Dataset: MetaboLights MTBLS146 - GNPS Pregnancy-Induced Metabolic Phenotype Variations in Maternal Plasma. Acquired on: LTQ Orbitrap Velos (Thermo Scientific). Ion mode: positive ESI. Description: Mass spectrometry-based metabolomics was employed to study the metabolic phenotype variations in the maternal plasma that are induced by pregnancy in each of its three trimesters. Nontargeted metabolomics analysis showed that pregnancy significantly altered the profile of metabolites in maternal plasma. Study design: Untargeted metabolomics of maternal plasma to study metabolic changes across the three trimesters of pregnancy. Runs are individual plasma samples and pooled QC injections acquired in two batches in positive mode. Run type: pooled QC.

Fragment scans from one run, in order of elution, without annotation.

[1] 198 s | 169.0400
126.061 | 0.080
127.081 | 0.040
141.035 | 1.000
142.036 | 0.041
151.052 | 0.123
151.959 | 0.344

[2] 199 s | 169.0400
126.097 | 0.109
141.052 | 1.000
151.111 | 0.086
152.022 | 0.336

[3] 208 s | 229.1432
83.109 | 0.048
111.130 | 0.057
129.102 | 0.344
141.146 | 0.046
142.115 | 0.134
147.081 | 0.402
193.135 | 0.110
211.144 | 1.000

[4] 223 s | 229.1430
111.106 | 0.070
129.101 | 0.350
141.095 | 0.051
142.105 | 0.138
147.099 | 0.431
193.142 | 0.133
211.140 | 1.000

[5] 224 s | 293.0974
132.146 | 1.000
202.953 | 0.085
247.128 | 0.895
249.081 | 0.044
275.034 | 0.085

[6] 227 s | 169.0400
125.086 | 0.042
126.069 | 0.073
127.068 | 0.043
141.040 | 1.000
151.058 | 0.110
152.046 | 0.352

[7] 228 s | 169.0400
125.091 | 0.048
126.065 | 0.077
127.046 | 0.047
141.024 | 1.000
151.068 | 0.113
152.005 | 0.315

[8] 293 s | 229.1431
83.103 | 0.045
111.127 | 0.066
129.101 | 0.331
141.113 | 0.050
142.113 | 0.118
147.082 | 0.417
193.087 | 0.111
211.155 | 1.000

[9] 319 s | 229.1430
111.134 | 0.068
129.102 | 0.348
141.129 | 0.043
142.111 | 0.080
147.066 | 0.417
193.119 | 0.122
211.163 | 1.000

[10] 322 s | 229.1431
111.117 | 0.058
129.102 | 0.344
142.128 | 0.071
147.093 | 0.430
193.127 | 0.114
211.155 | 1.000

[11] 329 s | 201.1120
101.118 | 0.047
111.131 | 0.296
129.103 | 1.000
147.099 | 0.067
169.031 | 0.065
183.085 | 0.985

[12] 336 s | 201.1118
101.137 | 0.045
111.084 | 0.269
129.063 | 1.000
147.043 | 0.067
168.997 | 0.064
183.095 | 0.965

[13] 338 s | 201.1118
101.132 | 0.041
111.107 | 0.274
129.063 | 0.991
147.030 | 0.075
169.033 | 0.069
183.079 | 1.000

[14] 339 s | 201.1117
101.101 | 0.040
111.126 | 0.282
129.091 | 0.958
147.065 | 0.069
169.002 | 0.070
183.143 | 1.000

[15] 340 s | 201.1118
101.095 | 0.046
111.082 | 0.292
129.058 | 1.000
147.032 | 0.066
169.006 | 0.071
183.059 | 0.986

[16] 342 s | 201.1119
111.097 | 0.297
129.034 | 0.981
147.085 | 0.077
169.086 | 0.067
183.070 | 1.000

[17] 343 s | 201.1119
101.113 | 0.047
111.086 | 0.304
129.104 | 0.940
147.095 | 0.073
169.071 | 0.077
183.113 | 1.000

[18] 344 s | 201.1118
101.094 | 0.042
111.106 | 0.291
129.088 | 0.935
147.078 | 0.070
169.032 | 0.058
183.109 | 1.000

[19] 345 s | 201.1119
101.072 | 0.052
111.057 | 0.308
129.054 | 0.985
147.063 | 0.066
169.010 | 0.064
183.062 | 1.000

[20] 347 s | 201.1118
101.103 | 0.047
111.085 | 0.281
129.066 | 0.927
147.063 | 0.063
169.035 | 0.056
183.096 | 1.000

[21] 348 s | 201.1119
111.060 | 0.267
129.062 | 0.908
147.021 | 0.066
168.993 | 0.059
183.075 | 1.000

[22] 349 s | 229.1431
111.102 | 0.063
129.103 | 0.342
147.090 | 0.409
193.157 | 0.108
211.144 | 1.000

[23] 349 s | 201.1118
101.132 | 0.043
111.078 | 0.293
129.054 | 1.000
147.068 | 0.068
168.975 | 0.064
183.055 | 0.989

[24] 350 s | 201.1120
111.090 | 0.294
129.103 | 0.986
147.079 | 0.073
169.010 | 0.062
183.127 | 1.000

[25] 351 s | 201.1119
101.094 | 0.047
111.097 | 0.321
129.045 | 1.000
147.119 | 0.066
169.007 | 0.060
183.065 | 0.985

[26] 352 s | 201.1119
111.102 | 0.313
129.081 | 0.967
147.051 | 0.065
169.006 | 0.050
183.121 | 1.000

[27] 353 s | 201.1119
111.120 | 0.293
129.085 | 0.991
147.106 | 0.073
169.055 | 0.048
183.143 | 1.000

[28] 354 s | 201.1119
101.097 | 0.040
111.104 | 0.303
129.094 | 0.959
147.089 | 0.079
169.052 | 0.046
183.141 | 1.000

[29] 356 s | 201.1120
111.092 | 0.311
129.073 | 0.991
147.055 | 0.061
169.003 | 0.059
183.073 | 1.000

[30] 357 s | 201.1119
111.090 | 0.263
129.054 | 0.926
147.084 | 0.070
169.096 | 0.042
183.106 | 1.000

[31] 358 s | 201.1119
101.104 | 0.040
111.103 | 0.300
129.042 | 0.898
147.066 | 0.067
169.002 | 0.048
183.099 | 1.000

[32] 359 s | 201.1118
111.077 | 0.278
129.087 | 0.965
147.078 | 0.076
169.136 | 0.050
183.074 | 1.000

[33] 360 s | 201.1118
111.090 | 0.283
129.084 | 0.886
147.059 | 0.058
169.076 | 0.057
183.078 | 1.000

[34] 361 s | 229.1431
111.092 | 0.065
129.103 | 0.345
141.082 | 0.045
147.086 | 0.427
193.137 | 0.134
211.120 | 1.000

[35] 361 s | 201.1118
101.124 | 0.044
111.096 | 0.320
129.088 | 1.000
147.050 | 0.073
169.009 | 0.044
183.106 | 0.984

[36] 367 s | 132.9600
86.094 | 0.093
87.076 | 0.163
88.040 | 0.056
88.937 | 1.000
91.012 | 0.041
97.031 | 0.053
105.101 | 0.096
114.987 | 0.179

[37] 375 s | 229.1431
111.118 | 0.058
129.103 | 0.360
141.130 | 0.042
147.105 | 0.438
193.133 | 0.116
211.139 | 1.000

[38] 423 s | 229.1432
111.074 | 0.073
129.102 | 0.344
147.072 | 0.429
193.102 | 0.125
211.131 | 1.000

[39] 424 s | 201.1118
101.136 | 0.046
111.115 | 0.297
129.101 | 0.965
147.077 | 0.070
183.113 | 1.000

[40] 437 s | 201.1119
101.122 | 0.041
111.113 | 0.296
129.074 | 0.961
147.107 | 0.071
183.113 | 1.000

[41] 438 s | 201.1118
111.088 | 0.298
129.071 | 0.995
147.055 | 0.076
168.982 | 0.040
183.050 | 1.000

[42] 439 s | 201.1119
111.105 | 0.291
129.069 | 0.941
147.076 | 0.071
169.021 | 0.041
183.101 | 1.000

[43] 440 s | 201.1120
111.108 | 0.284
129.100 | 0.974
147.093 | 0.067
169.035 | 0.045
183.118 | 1.000

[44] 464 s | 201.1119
101.112 | 0.046
111.080 | 0.308
129.072 | 1.000
147.066 | 0.064
155.123 | 0.042
169.000 | 0.070
183.126 | 0.997

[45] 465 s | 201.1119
111.088 | 0.311
129.078 | 0.992
147.085 | 0.064
169.047 | 0.079
183.086 | 1.000

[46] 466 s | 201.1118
101.070 | 0.041
111.096 | 0.292
129.045 | 1.000
147.070 | 0.061
155.068 | 0.040
168.995 | 0.078
183.079 | 0.997

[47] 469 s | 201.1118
101.116 | 0.043
111.097 | 0.309
129.074 | 0.935
147.059 | 0.065
155.160 | 0.046
169.051 | 0.057
183.115 | 1.000

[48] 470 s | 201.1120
101.131 | 0.041
111.055 | 0.288
129.052 | 0.943
147.080 | 0.079
154.973 | 0.042
168.974 | 0.074
183.064 | 1.000

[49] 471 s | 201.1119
101.087 | 0.046
111.069 | 0.290
129.055 | 0.872
147.047 | 0.065
155.047 | 0.047
169.010 | 0.075
183.078 | 1.000

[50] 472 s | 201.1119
111.061 | 0.269
129.048 | 0.911
147.068 | 0.065
155.100 | 0.041
169.009 | 0.076
183.091 | 1.000

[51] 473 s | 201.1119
101.105 | 0.042
111.102 | 0.297
129.062 | 0.990
147.064 | 0.071
155.043 | 0.042
169.005 | 0.061
183.090 | 1.000

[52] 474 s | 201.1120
101.084 | 0.046
111.079 | 0.270
129.051 | 0.896
147.019 | 0.075
154.996 | 0.041
169.019 | 0.074
183.093 | 1.000

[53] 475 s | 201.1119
111.093 | 0.301
129.075 | 0.917
147.080 | 0.069
155.040 | 0.043
169.007 | 0.073
183.103 | 1.000

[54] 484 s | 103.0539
59.082 | 0.046
71.007 | 0.125
74.099 | 0.068
84.105 | 0.116
85.014 | 1.000

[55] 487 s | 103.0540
59.082 | 0.150
71.105 | 0.084
75.056 | 0.051
85.118 | 1.000
86.097 | 0.045

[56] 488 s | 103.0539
59.034 | 0.157
71.102 | 0.134
84.073 | 0.135
85.064 | 1.000
86.120 | 0.045

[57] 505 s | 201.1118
101.135 | 0.042
111.092 | 0.288
129.076 | 0.933
147.100 | 0.083
155.070 | 0.099
169.056 | 0.060
171.037 | 0.083
183.110 | 1.000

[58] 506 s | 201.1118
101.128 | 0.040
111.067 | 0.302
129.065 | 0.970
147.084 | 0.068
154.990 | 0.092
169.004 | 0.056
170.932 | 0.080
183.089 | 1.000

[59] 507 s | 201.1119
111.130 | 0.266
129.109 | 0.907
147.123 | 0.071
155.091 | 0.087
169.099 | 0.055
170.992 | 0.084
183.152 | 1.000

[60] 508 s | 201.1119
111.089 | 0.261
129.076 | 0.866
147.144 | 0.060
155.036 | 0.095
169.067 | 0.059
171.025 | 0.075
183.130 | 1.000
